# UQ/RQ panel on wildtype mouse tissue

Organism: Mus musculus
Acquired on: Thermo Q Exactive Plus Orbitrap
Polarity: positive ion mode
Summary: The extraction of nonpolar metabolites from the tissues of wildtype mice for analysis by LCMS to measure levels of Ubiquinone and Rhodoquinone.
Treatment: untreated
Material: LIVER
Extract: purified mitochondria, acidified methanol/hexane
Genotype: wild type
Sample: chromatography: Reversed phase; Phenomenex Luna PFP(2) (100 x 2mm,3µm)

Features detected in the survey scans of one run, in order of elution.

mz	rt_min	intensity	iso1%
688.5	8.83	2.8e4	-
631.5	8.83	2.3e4	-
641.6	8.83	1.3e4	-
612.6	8.83	5.0e4	-
702.5	8.83	1.8e4	-
615.6	8.84	8.9e4	-
681.5	8.84	5.5e4	-
874.8	8.84	1.3e4	-
628.5	8.84	2.9e4	-
744.6	8.84	1.3e4	-
638.6	8.85	2.8e4	-
611.6	8.85	2.2e4	-
643.5	8.85	1.6e4	-
616.6	8.85	4.1e4	-
700.6	8.85	1.4e4	-
612.6	8.85	6.6e4	-
668.6	8.85	5.0e4	-
672.5	8.85	3.2e4	-
697.7	8.85	2.2e4	-
656.5	8.85	1.4e4	-
610.6	8.86	4.4e4	43
631.6	8.86	3.3e4	56
677.5	8.86	2.0e4	-
857.7	8.86	1.8e4	-
839.6	8.86	1.7e4	-
659.5	8.86	1.5e4	-
639.6	8.86	1.5e4	-
685.4	8.86	7.5e4	43
909.7	8.86	6.6e4	-
641.4	8.86	6.4e4	-
614.6	8.86	4.9e4	-
935.7	8.86	4.8e4	-
883.7	8.86	4.0e4	74
933.7	8.86	3.6e4	-
943.7	8.86	2.8e4	-
938.7	8.86	2.7e4	-
908.7	8.86	2.4e4	-
882.7	8.86	2.0e4	-
774.6	8.86	1.7e4	-
775.6	8.86	1.5e4	-
610.2	8.86	1.4e4	-
799.6	8.86	1.4e4	-
787.6	8.86	1.3e4	-
612.6	8.86	6.4e4	-
688.5	8.86	2.5e4	-
669.6	8.86	2.4e4	-
702.5	8.87	1.9e4	-
638.6	8.87	2.5e4	-
615.6	8.88	8.7e4	-
667.6	8.88	1.4e4	-
681.5	8.88	5.6e4	-
841.7	8.88	1.7e4	-
801.6	8.88	1.3e4	-
668.6	8.88	5.3e4	43
638.6	8.88	2.7e4	-
640.6	8.88	2.6e4	46
656.5	8.88	1.4e4	62
744.6	8.88	1.4e4	-
766.5	8.89	3.4e4	-
702.5	8.89	1.9e4	-
600.5	8.89	2.5e4	-
610.6	8.89	4.8e4	46
616.6	8.89	4.1e4	-
612.6	8.90	5.2e4	-
669.6	8.90	2.1e4	-
612.6	8.90	6.0e4	-
631.6	8.90	2.9e4	-
603.5	8.91	1.0e5	-
641.4	8.91	5.5e4	-
696.7	8.91	3.9e4	49
775.6	8.91	1.5e4	-
668.6	8.91	4.8e4	-
610.6	8.91	4.1e4	-
629.5	8.91	1.3e4	-
640.6	8.91	2.4e4	-
638.6	8.92	2.5e4	-
603.5	8.92	8.7e4	-
688.5	8.92	2.7e4	-
629.5	8.92	1.3e4	-
640.6	8.93	2.7e4	-
766.6	8.93	2.3e4	-
668.6	8.93	5.1e4	42
632.6	8.93	1.3e4	-
610.6	8.93	4.2e4	-
641.6	8.93	1.3e4	30
638.6	8.94	2.3e4	-
673.5	8.94	1.8e4	-
667.6	8.94	1.3e4	-
702.5	8.94	1.8e4	-
628.5	8.94	4.3e4	-
610.6	8.94	3.9e4	46
788.9	8.94	2.1e4	-
620.4	8.95	7.2e4	-
613.6	8.95	3.3e4	-
866.7	8.95	2.2e4	-
813.6	8.95	1.3e4	-
631.6	8.95	3.0e4	57
857.6	8.95	1.4e4	-
611.7	8.95	1.3e4	-
697.7	8.96	1.8e4	-
943.7	8.96	2.5e4	-
841.7	8.96	1.7e4	-
616.6	8.96	4.0e4	-
700.6	8.96	1.4e4	-
789.9	8.96	1.3e4	-
819.6	8.96	1.5e4	-
903.7	8.96	1.3e4	-
702.5	8.97	1.9e4	-
690.5	8.97	1.8e4	-
603.5	8.97	8.7e4	-
628.5	8.98	3.1e4	43
601.5	8.98	1.4e4	27
857.6	8.98	1.3e4	-
644.5	8.98	3.7e4	-
638.6	8.98	2.4e4	-
613.6	8.98	1.9e4	-
700.6	8.98	1.4e4	-
774.6	8.98	1.2e4	-
610.6	8.98	3.9e4	-
744.6	8.98	1.7e4	-
610.2	8.99	1.4e4	-
681.5	8.99	5.2e4	-
641.6	8.99	1.4e4	-
601.5	8.99	1.6e4	-
612.6	9.00	5.5e4	45
696.7	9.00	3.6e4	-
658.5	9.00	2.6e4	-
645.5	9.00	2.1e4	-
766.5	9.00	3.2e4	-
700.6	9.00	1.3e4	-
629.5	9.00	1.3e4	-
616.6	9.00	3.9e4	-
610.6	9.00	3.8e4	-
688.5	9.00	2.8e4	-
702.5	9.00	1.7e4	-
857.6	9.01	1.3e4	-
628.5	9.01	3.6e4	-
672.5	9.01	3.0e4	-
638.6	9.01	2.4e4	63
700.6	9.01	1.3e4	-
892.7	9.01	3.6e4	-
631.6	9.01	2.3e4	-
915.7	9.02	3.3e4	-
659.5	9.02	1.6e4	-
744.6	9.02	1.5e4	-
638.6	9.02	2.4e4	-
775.6	9.02	1.5e4	-
634.5	9.03	6.1e4	-
616.6	9.03	3.8e4	45
908.7	9.03	3.0e4	-
943.7	9.03	2.4e4	-
841.7	9.03	2.2e4	-
656.5	9.03	1.4e4	-
857.7	9.03	1.3e4	-
610.6	9.03	3.7e4	-
925.7	9.03	2.6e4	-
640.6	9.03	2.2e4	-
702.5	9.03	1.7e4	66
774.6	9.03	1.4e4	-
644.5	9.04	3.2e4	-
760.7	9.04	1.7e4	-
628.5	9.04	3.5e4	-
688.5	9.04	2.6e4	-
700.5	9.04	1.3e4	72
669.6	9.05	2.1e4	-
638.6	9.05	2.3e4	-
613.6	9.05	2.1e4	-
702.5	9.05	1.8e4	44
717.6	9.05	1.5e4	58
644.5	9.05	3.8e4	-
628.5	9.05	3.5e4	-
630.6	9.05	2.2e4	-
700.6	9.05	1.4e4	-
857.6	9.05	1.3e4	-
680.5	9.06	9.6e4	-
610.6	9.06	3.7e4	-
688.5	9.06	2.7e4	-
640.6	9.06	2.2e4	-
835.6	9.06	2.1e4	-
813.6	9.06	1.3e4	-
787.6	9.06	1.3e4	-
610.2	9.06	1.7e4	-
612.6	9.06	3.6e4	-
640.6	9.07	2.2e4	-
610.2	9.07	1.9e4	-
659.5	9.07	1.4e4	-
680.5	9.07	9.5e4	-
766.6	9.07	2.9e4	-
702.5	9.07	1.6e4	-
683.4	9.07	1.4e4	61
672.5	9.08	3.1e4	-
716.5	9.08	2.3e4	-
641.4	9.08	5.8e4	-
628.5	9.08	3.3e4	-
774.6	9.08	1.6e4	-
843.7	9.08	1.5e4	-
612.6	9.08	5.7e4	-
688.5	9.08	2.8e4	65
874.8	9.08	1.6e4	-
890.7	9.08	1.6e4	-
638.6	9.08	2.1e4	-
702.5	9.08	1.8e4	-
640.6	9.09	2.1e4	-
610.2	9.09	1.7e4	-
744.6	9.09	1.5e4	-
669.6	9.09	1.8e4	-
697.7	9.09	1.5e4	-
656.5	9.09	1.3e4	-
659.5	9.09	1.5e4	-
610.6	9.10	4.0e4	-
601.5	9.10	1.8e4	-
619.4	9.10	1.8e4	-
673.5	9.10	1.7e4	-
628.5	9.10	3.7e4	48
640.6	9.10	2.0e4	-
766.5	9.10	3.2e4	-
611.6	9.11	2.0e4	-
736.6	9.11	6.0e4	-
879.8	9.11	1.5e4	-
668.6	9.11	4.3e4	-
716.5	9.11	2.1e4	-
951.7	9.11	1.5e4	-
612.6	9.11	6.0e4	-
892.7	9.11	3.5e4	-
938.7	9.11	2.4e4	-
640.6	9.11	1.9e4	-
610.2	9.11	1.8e4	-
862.6	9.11	1.4e4	-
766.5	9.12	2.4e4	-
963.8	9.12	1.3e4	-
688.5	9.12	2.7e4	-
638.6	9.12	1.9e4	-
774.6	9.12	1.6e4	-
903.7	9.12	1.3e4	-
610.6	9.13	4.3e4	-
656.5	9.13	1.5e4	-
717.6	9.13	1.4e4	-
776.6	9.13	1.4e4	-
766.5	9.13	2.9e4	-
738.5	9.13	1.5e4	-
668.6	9.14	3.7e4	-
702.5	9.14	1.9e4	-
702.5	9.15	1.7e4	50
688.5	9.15	2.6e4	-
943.7	9.15	2.2e4	-
744.6	9.15	1.4e4	-
774.6	9.15	1.4e4	-
681.5	9.15	4.8e4	-
604.6	9.15	2.7e4	16
716.6	9.16	2.5e4	-
632.6	9.16	1.8e4	-
697.7	9.16	1.3e4	-
819.6	9.16	1.3e4	-
644.5	9.16	4.3e4	-
610.6	9.16	4.2e4	-
943.7	9.16	2.2e4	-
612.6	9.17	5.7e4	-
672.5	9.17	3.0e4	-
702.5	9.17	1.7e4	-
628.6	9.17	2.7e4	48
697.7	9.17	1.6e4	-
688.5	9.17	2.5e4	-
774.6	9.17	1.3e4	-
843.7	9.17	1.3e4	-
668.6	9.18	4.6e4	-
644.5	9.18	4.0e4	-
610.6	9.18	3.9e4	-
616.5	9.18	3.8e4	-
766.5	9.18	3.2e4	-
613.6	9.18	2.8e4	-
688.5	9.18	2.7e4	-
716.6	9.18	2.2e4	-
857.6	9.18	1.7e4	-
744.6	9.18	1.4e4	-
610.2	9.19	1.7e4	-
892.7	9.19	2.8e4	-
702.5	9.19	1.6e4	-
612.6	9.19	5.5e4	-
601.5	9.19	1.8e4	-
738.5	9.19	1.6e4	-
717.5	9.19	1.3e4	-
638.6	9.20	2.3e4	-
669.6	9.20	1.9e4	42
604.6	9.20	2.8e4	-
731.5	9.20	2.3e4	-
697.7	9.20	1.6e4	-
629.5	9.20	1.5e4	-
672.5	9.20	2.8e4	-
612.6	9.21	4.9e4	-
668.6	9.21	4.0e4	-
840.7	9.21	1.4e4	-
644.5	9.21	3.3e4	-
702.5	9.21	1.8e4	-
610.2	9.21	1.5e4	-
610.6	9.21	3.7e4	-
688.5	9.22	2.6e4	-
638.6	9.22	2.3e4	-
774.6	9.22	1.6e4	-
603.5	9.22	9.5e4	-
766.6	9.22	2.5e4	-
640.6	9.22	2.2e4	-
744.6	9.22	1.3e4	-
612.6	9.22	5.0e4	-
668.6	9.22	4.3e4	-
672.5	9.22	3.0e4	-
632.6	9.22	1.9e4	-
841.7	9.22	1.9e4	-
639.6	9.22	1.6e4	-
659.5	9.22	1.4e4	-
700.6	9.23	1.5e4	-
697.6	9.23	1.7e4	44
688.5	9.24	2.6e4	-
638.6	9.24	2.2e4	64
760.6	9.24	1.9e4	-
702.5	9.24	1.8e4	-
700.5	9.24	1.4e4	-
638.6	9.25	2.1e4	-
685.4	9.25	7.6e4	-
628.5	9.25	4.0e4	-
669.6	9.25	2.0e4	35
776.6	9.25	1.3e4	-
615.6	9.25	8.7e4	43
612.6	9.25	6.7e4	44
907.7	9.25	5.4e4	52
892.7	9.25	3.5e4	-
915.7	9.25	3.5e4	-
881.6	9.25	3.4e4	-
943.7	9.25	2.9e4	-
658.5	9.25	2.7e4	62
640.6	9.25	2.2e4	-
819.6	9.25	1.6e4	75
857.7	9.25	1.5e4	-
801.6	9.25	1.5e4	-
843.7	9.25	1.3e4	-
610.2	9.26	1.5e4	-
603.5	9.26	9.6e4	-
700.6	9.26	1.6e4	-
774.6	9.26	1.4e4	-
840.7	9.26	1.3e4	-
744.6	9.26	1.4e4	-
697.7	9.26	1.7e4	-
638.6	9.27	2.6e4	-
610.2	9.27	1.7e4	-
612.6	9.27	4.9e4	-
688.5	9.27	2.5e4	-
730.6	9.27	2.0e4	-
672.5	9.28	2.9e4	-
613.6	9.28	2.2e4	-
717.6	9.28	1.3e4	-
697.7	9.29	1.8e4	-
672.5	9.29	2.8e4	-
688.5	9.29	2.6e4	-
640.6	9.29	2.5e4	-
943.7	9.29	2.4e4	-
611.6	9.29	2.1e4	-
630.6	9.29	2.0e4	-
766.5	9.29	3.3e4	-
638.6	9.29	2.2e4	-
702.5	9.29	1.7e4	-
634.5	9.29	6.1e4	-
612.6	9.29	5.8e4	-
668.6	9.29	4.5e4	42
631.6	9.29	3.0e4	-
908.7	9.29	2.7e4	-
858.7	9.29	1.7e4	-
610.6	9.30	4.0e4	-
656.5	9.30	1.3e4	43
640.6	9.30	2.3e4	-
774.6	9.30	1.5e4	-
610.6	9.30	3.4e4	47
620.4	9.31	7.0e4	-
612.6	9.31	5.5e4	47
604.5	9.31	4.2e4	-
628.5	9.31	3.7e4	-
669.6	9.31	1.8e4	-
766.6	9.31	2.6e4	-
644.5	9.32	3.5e4	-
672.5	9.32	3.1e4	-
934.9	9.32	2.0e4	-
702.5	9.32	1.7e4	-
858.7	9.32	1.6e4	-
610.2	9.32	1.3e4	-
892.7	9.32	3.2e4	-
953.8	9.32	2.0e4	-
697.7	9.32	1.6e4	-
932.9	9.32	1.4e4	-
629.5	9.33	1.5e4	-
631.6	9.33	2.5e4	-
937.8	9.33	1.3e4	-
603.5	9.33	9.3e4	-
642.5	9.33	2.0e4	-
774.6	9.33	1.3e4	-
638.6	9.34	2.6e4	46
703.5	9.34	1.3e4	-
613.6	9.34	2.3e4	-
744.6	9.34	1.5e4	-
700.6	9.34	1.4e4	-
616.6	9.34	3.7e4	-
632.6	9.34	1.4e4	-
717.6	9.34	1.4e4	-
